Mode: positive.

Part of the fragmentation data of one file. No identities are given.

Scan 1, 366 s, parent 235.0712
strong (>30%): 147.0805 217.0414
medium (5-30%): 119.0856

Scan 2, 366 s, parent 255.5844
strong (>30%): 147.0805
medium (5-30%): 119.0856
weak (<5%): 148.0837

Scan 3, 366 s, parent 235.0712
strong (>30%): 147.0805 217.0414
medium (5-30%): 119.0856

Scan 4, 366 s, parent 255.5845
strong (>30%): 147.0805
medium (5-30%): 119.0856
weak (<5%): 148.0837

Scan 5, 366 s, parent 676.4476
strong (>30%): 147.0804
medium (5-30%): 349.1346
weak (<5%): 119.0854

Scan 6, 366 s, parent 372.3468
strong (>30%): 372.3468
weak (<5%): 312.3260

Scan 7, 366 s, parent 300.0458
strong (>30%): 300.0458

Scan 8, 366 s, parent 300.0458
strong (>30%): 277.0300 295.0404
medium (5-30%): 259.0192 300.0463
weak (<5%): 56.9650

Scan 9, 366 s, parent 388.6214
strong (>30%): 388.6214

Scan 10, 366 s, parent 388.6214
strong (>30%): 147.0804
medium (5-30%): 277.0298 119.0855 377.1135 368.1082
weak (<5%): 148.0837 295.0401 259.0192

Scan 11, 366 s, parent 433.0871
strong (>30%): 433.0870

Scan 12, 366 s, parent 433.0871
strong (>30%): 147.0805 433.0873
medium (5-30%): 119.0855 185.0514

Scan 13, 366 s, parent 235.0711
strong (>30%): 147.0805 217.0414
medium (5-30%): 119.0856 218.0492 159.0207
weak (<5%): 148.0838

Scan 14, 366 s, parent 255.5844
strong (>30%): 147.0804
medium (5-30%): 119.0855 148.0836

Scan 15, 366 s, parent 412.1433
strong (>30%): 371.1171
weak (<5%): 382.2627

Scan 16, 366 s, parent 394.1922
strong (>30%): 147.0804

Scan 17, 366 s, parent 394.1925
strong (>30%): 147.0805

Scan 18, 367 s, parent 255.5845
strong (>30%): 147.0804
medium (5-30%): 148.0837
weak (<5%): 119.0855

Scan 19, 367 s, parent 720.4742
strong (>30%): 372.1201 371.1170
medium (5-30%): 372.3464 147.0804 88.0757
weak (<5%): 60.0445

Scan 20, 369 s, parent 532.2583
strong (>30%): 532.2584 396.1332
medium (5-30%): 351.0753

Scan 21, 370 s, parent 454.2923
strong (>30%): 454.2924

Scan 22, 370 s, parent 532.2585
strong (>30%): 532.2584

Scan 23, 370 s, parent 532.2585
strong (>30%): 532.2587 396.1334
medium (5-30%): 351.0756

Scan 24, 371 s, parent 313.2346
strong (>30%): 313.2352
medium (5-30%): 313.2734 313.3273

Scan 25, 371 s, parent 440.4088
strong (>30%): 440.4089

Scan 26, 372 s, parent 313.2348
strong (>30%): 313.2354
medium (5-30%): 313.2737 313.3273

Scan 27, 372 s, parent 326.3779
strong (>30%): 326.3778
weak (<5%): 186.2216

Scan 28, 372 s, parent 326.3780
strong (>30%): 326.3781

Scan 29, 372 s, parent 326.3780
strong (>30%): 326.3781
weak (<5%): 186.2217

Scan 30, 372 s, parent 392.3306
strong (>30%): 392.3308
medium (5-30%): 69.0699
weak (<5%): 122.0964

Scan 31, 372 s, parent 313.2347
strong (>30%): 313.2355
medium (5-30%): 313.2740 313.3276

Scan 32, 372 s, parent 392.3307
strong (>30%): 392.3309
weak (<5%): 69.0699

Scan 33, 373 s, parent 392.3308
strong (>30%): 392.3308

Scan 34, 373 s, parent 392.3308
strong (>30%): 392.3311
medium (5-30%): 69.0700
weak (<5%): 122.0965 267.1982

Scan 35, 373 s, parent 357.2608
strong (>30%): 357.2608

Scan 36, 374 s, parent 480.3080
strong (>30%): 480.3080

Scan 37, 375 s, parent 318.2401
strong (>30%): 318.2401

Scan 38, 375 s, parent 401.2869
strong (>30%): 401.2872
weak (<5%): 265.0600

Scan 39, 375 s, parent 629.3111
strong (>30%): 629.3112

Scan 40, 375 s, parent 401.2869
strong (>30%): 401.2870

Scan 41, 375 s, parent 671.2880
strong (>30%): 671.2888

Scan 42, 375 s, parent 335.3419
strong (>30%): 335.3418

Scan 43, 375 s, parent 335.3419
strong (>30%): 335.3419
weak (<5%): 89.0597 195.1227 133.0859 85.1012 71.0856 57.0701

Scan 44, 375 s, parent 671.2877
strong (>30%): 671.2877

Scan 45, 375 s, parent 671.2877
strong (>30%): 671.2884

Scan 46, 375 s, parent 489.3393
strong (>30%): 489.3393

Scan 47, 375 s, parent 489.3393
strong (>30%): 489.3395

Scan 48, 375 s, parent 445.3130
strong (>30%): 445.3131

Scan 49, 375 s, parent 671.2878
strong (>30%): 671.2883

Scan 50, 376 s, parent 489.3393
strong (>30%): 489.3394

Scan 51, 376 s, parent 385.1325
strong (>30%): 385.1326 311.1892
medium (5-30%): 293.1786 86.0964 312.1924 329.1997
weak (<5%): 161.0961 163.0154 334.2056

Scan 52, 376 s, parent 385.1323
strong (>30%): 385.1324
weak (<5%): 161.0960

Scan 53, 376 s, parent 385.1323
strong (>30%): 385.1326

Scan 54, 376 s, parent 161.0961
strong (>30%): 161.0961

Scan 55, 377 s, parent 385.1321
strong (>30%): 385.1325
weak (<5%): 161.0960

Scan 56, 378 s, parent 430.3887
strong (>30%): 430.3887

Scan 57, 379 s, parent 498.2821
strong (>30%): 498.2820

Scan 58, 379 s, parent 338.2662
strong (>30%): 338.2663

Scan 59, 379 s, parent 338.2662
strong (>30%): 338.2664
medium (5-30%): 338.1740

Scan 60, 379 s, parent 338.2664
strong (>30%): 338.2664 338.1754

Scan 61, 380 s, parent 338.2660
strong (>30%): 338.2661
medium (5-30%): 338.1746

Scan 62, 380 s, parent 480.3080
strong (>30%): 480.3080
medium (5-30%): 338.2661

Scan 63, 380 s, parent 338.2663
strong (>30%): 338.2664
medium (5-30%): 338.1754

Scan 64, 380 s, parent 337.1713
strong (>30%): 337.1714

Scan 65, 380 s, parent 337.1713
strong (>30%): 337.1718
medium (5-30%): 219.0570

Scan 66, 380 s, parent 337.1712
strong (>30%): 337.1716
medium (5-30%): 337.1367

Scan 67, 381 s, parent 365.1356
strong (>30%): 365.1356 337.1707

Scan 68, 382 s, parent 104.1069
strong (>30%): 104.1070 60.0810

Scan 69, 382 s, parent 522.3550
strong (>30%): 522.3551

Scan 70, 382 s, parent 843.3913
strong (>30%): 843.3912

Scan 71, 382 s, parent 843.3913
strong (>30%): 433.1901 297.0650
medium (5-30%): 843.3909

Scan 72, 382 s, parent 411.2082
strong (>30%): 411.2081

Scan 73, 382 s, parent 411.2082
strong (>30%): 275.0832 257.0725
medium (5-30%): 193.1013

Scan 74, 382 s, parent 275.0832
strong (>30%): 275.0832
